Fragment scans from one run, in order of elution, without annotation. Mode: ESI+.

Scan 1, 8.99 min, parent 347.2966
{"data": [[345.240, 100], [317.720, 77], [316.204, 79], [312.676, 79], [305.126, 75], [300.894, 77], [286.300, 70], [285.687, 74], [272.101, 67], [251.173, 66], [171.067, 79], [149.129, 64], [137.128, 79], [98.105, 87]]}

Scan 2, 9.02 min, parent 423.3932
{"data": [[365.171, 42], [359.226, 55], [357.234, 42], [331.212, 81], [313.204, 100], [312.151, 40], [310.309, 40], [308.663, 45], [296.235, 51], [287.944, 40], [239.053, 45], [225.021, 49], [181.013, 40], [94.038, 43]]}

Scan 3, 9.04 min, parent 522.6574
{"data": [[520.579, 86], [520.345, 55], [518.849, 51], [491.698, 58], [470.386, 52], [455.816, 69], [453.165, 51], [426.121, 78], [423.357, 100], [405.840, 53], [351.160, 62], [342.180, 57], [226.957, 53], [224.014, 52]]}

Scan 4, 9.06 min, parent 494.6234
{"data": [[468.770, 64], [451.844, 100], [435.293, 63], [420.228, 63], [417.263, 83], [412.263, 59], [387.208, 56], [361.209, 67], [348.280, 64], [292.914, 67], [270.315, 90], [226.955, 60], [220.942, 61], [194.138, 56]]}

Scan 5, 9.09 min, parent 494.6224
{"data": [[492.551, 67], [492.295, 51], [479.367, 52], [454.340, 55], [426.274, 51], [423.362, 53], [396.171, 57], [362.923, 53], [356.058, 57], [288.919, 56], [280.192, 68], [246.128, 71], [242.288, 100], [226.951, 80]]}

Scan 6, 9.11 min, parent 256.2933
{"data": [[253.113, 68], [251.839, 77], [236.112, 87], [223.107, 87], [210.230, 82], [210.167, 74], [197.865, 69], [157.081, 76], [145.123, 73], [139.146, 73], [125.099, 92], [112.955, 69], [103.077, 100], [71.068, 82]]}

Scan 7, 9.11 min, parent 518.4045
{"data": [[516.324, 57], [475.333, 43], [449.324, 67], [419.274, 42], [382.832, 44], [276.086, 100], [270.319, 44], [264.938, 47], [226.954, 66], [185.160, 55], [164.042, 59], [160.118, 47], [140.079, 44], [111.115, 43]]}

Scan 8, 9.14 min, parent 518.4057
{"data": [[515.372, 81], [507.836, 57], [480.338, 69], [475.224, 59], [470.158, 53], [447.385, 57], [364.293, 55], [360.147, 51], [351.130, 67], [276.083, 100], [221.073, 49], [188.106, 51], [150.135, 49], [133.080, 58]]}

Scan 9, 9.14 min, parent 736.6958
{"data": [[686.500, 34], [498.376, 63], [494.350, 34], [481.385, 37], [480.368, 82], [476.376, 47], [475.383, 51], [474.379, 100], [456.415, 35], [456.363, 62], [432.905, 54], [379.658, 36], [236.148, 66], [218.139, 34]]}

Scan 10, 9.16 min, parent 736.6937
{"data": [[530.247, 26], [498.373, 45], [481.378, 23], [476.397, 46], [475.377, 61], [474.381, 100], [412.385, 25], [381.300, 23], [244.947, 23], [238.147, 27], [236.146, 64], [226.992, 26], [226.953, 35], [158.917, 25]]}

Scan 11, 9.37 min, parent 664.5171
{"data": [[662.810, 68], [661.939, 97], [654.441, 63], [653.942, 61], [565.242, 75], [528.856, 87], [433.199, 78], [388.850, 93], [337.105, 61], [297.153, 63], [226.954, 100], [184.886, 67], [158.970, 75], [133.085, 84]]}

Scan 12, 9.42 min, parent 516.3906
{"data": [[476.269, 33], [425.387, 28], [417.747, 28], [388.286, 30], [386.207, 33], [348.165, 29], [340.181, 31], [274.067, 100], [243.181, 35], [226.930, 51], [219.052, 54], [215.029, 28], [206.038, 57], [145.104, 32]]}

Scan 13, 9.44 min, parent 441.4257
{"data": [[439.353, 100], [439.313, 76], [438.340, 57], [438.250, 51], [423.367, 54], [411.331, 53], [376.996, 53], [347.334, 53], [340.225, 49], [308.909, 50], [274.931, 58], [173.129, 54], [138.103, 57], [135.115, 89]]}

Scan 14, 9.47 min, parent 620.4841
{"data": [[618.923, 75], [618.490, 89], [618.442, 88], [617.950, 65], [617.414, 60], [543.306, 58], [486.863, 63], [477.335, 58], [418.892, 65], [399.239, 65], [312.093, 64], [266.294, 80], [263.124, 70], [226.953, 100]]}

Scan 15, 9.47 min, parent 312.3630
{"data": [[310.730, 63], [310.315, 48], [294.280, 75], [291.879, 64], [282.164, 95], [271.269, 63], [269.198, 70], [247.156, 66], [160.965, 96], [158.967, 86], [137.130, 63], [137.097, 100], [123.082, 77]]}

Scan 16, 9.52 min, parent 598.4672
{"data": [[596.924, 100], [596.425, 76], [595.858, 71], [595.577, 66], [595.377, 99], [587.914, 69], [430.917, 79], [339.290, 66], [320.863, 66], [294.935, 77], [289.148, 77], [254.143, 86], [243.153, 84], [236.234, 76]]}

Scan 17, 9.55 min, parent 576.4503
{"data": [[574.899, 100], [574.464, 94], [573.336, 94], [509.128, 84], [507.271, 92], [480.561, 90], [455.328, 90], [439.162, 78], [405.052, 96], [371.169, 86], [321.138, 94], [288.918, 86], [226.947, 78], [177.112, 76]]}

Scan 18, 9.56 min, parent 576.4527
{"data": [[574.405, 100], [574.335, 59], [558.445, 46], [443.928, 46], [442.868, 75], [388.843, 46], [380.791, 54], [371.159, 69], [367.113, 64], [327.890, 47], [309.209, 54], [254.146, 46], [246.150, 55], [155.102, 66]]}

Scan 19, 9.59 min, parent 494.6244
{"data": [[492.468, 29], [492.334, 37], [396.285, 30], [380.852, 29], [309.013, 29], [301.169, 31], [289.933, 29], [288.921, 49], [268.300, 30], [262.185, 28], [257.069, 26], [226.949, 100], [175.027, 28], [142.021, 32]]}

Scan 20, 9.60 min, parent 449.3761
{"data": [[447.805, 25], [447.309, 100], [446.335, 38], [423.390, 25], [383.171, 25], [382.302, 26], [367.345, 26], [335.226, 28], [316.862, 25], [252.160, 26], [243.928, 25], [226.947, 23], [158.962, 25], [108.950, 28]]}

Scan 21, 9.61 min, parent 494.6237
{"data": [[451.793, 23], [425.136, 35], [413.783, 23], [413.265, 25], [407.883, 23], [384.737, 24], [323.105, 24], [288.919, 40], [270.307, 39], [226.949, 100], [220.948, 24], [206.848, 23], [158.964, 56], [97.100, 22]]}

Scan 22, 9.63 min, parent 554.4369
{"data": [[551.888, 100], [551.031, 36], [544.883, 50], [534.501, 36], [493.231, 37], [422.895, 36], [417.227, 35], [410.765, 37], [357.873, 38], [342.195, 33], [340.963, 33], [254.143, 80], [201.046, 33], [158.974, 39]]}

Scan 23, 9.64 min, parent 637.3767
{"data": [[634.418, 35], [619.287, 90], [588.264, 33], [587.263, 62], [560.276, 71], [559.265, 60], [546.263, 37], [514.248, 40], [503.245, 39], [485.256, 34], [430.911, 92], [362.926, 34], [271.153, 31], [226.952, 100]]}

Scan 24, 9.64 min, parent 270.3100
{"data": [[251.232, 70], [225.882, 100], [190.037, 63], [172.070, 65], [139.111, 96]]}

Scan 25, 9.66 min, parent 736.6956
{"data": [[732.563, 26], [716.903, 33], [695.353, 27], [540.114, 29], [498.380, 57], [475.374, 100], [474.380, 73], [413.127, 32], [410.479, 26], [236.146, 64], [233.113, 39], [226.953, 57], [158.964, 26], [144.099, 30]]}

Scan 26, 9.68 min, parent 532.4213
{"data": [[530.378, 100], [530.341, 97], [529.880, 55], [529.398, 68], [521.370, 77], [499.356, 55], [399.898, 55], [259.916, 51], [235.049, 57], [233.171, 55], [227.956, 53], [226.952, 87], [194.937, 62], [186.086, 52]]}

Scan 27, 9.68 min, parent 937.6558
{"data": [[899.598, 13], [737.928, 13], [661.257, 34], [660.246, 54], [659.249, 88], [629.226, 20], [628.204, 29], [627.220, 50], [552.202, 41], [551.207, 100], [508.787, 14], [226.950, 50], [158.962, 14], [106.953, 20]]}

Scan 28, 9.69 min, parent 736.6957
{"data": [[720.435, 27], [499.377, 40], [498.376, 57], [480.369, 56], [474.379, 100], [465.227, 27], [456.407, 36], [345.168, 27], [322.704, 25], [308.206, 31], [264.925, 26], [242.920, 27], [236.149, 49], [227.962, 28]]}

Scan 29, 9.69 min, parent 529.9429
{"data": [[527.396, 100], [526.844, 42], [526.605, 43], [521.365, 80], [465.437, 44], [456.283, 44], [377.269, 42], [364.711, 42], [276.153, 51], [259.919, 49], [226.947, 79], [200.950, 51], [173.989, 40], [133.119, 52]]}

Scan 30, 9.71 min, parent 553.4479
{"data": [[551.897, 71], [551.632, 100], [550.620, 77], [542.388, 62], [526.775, 57], [477.478, 57], [432.852, 67], [425.141, 67], [420.879, 71], [374.924, 71], [303.141, 75], [284.300, 59], [193.200, 62], [184.070, 57]]}

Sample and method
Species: Cyanobacteria
Instrument: maXis
Preparation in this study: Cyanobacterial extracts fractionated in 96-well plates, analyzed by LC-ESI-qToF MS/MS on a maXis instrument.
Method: LC-ESI-qToF MS/MS, maXis
Dataset: Cyanobacteria
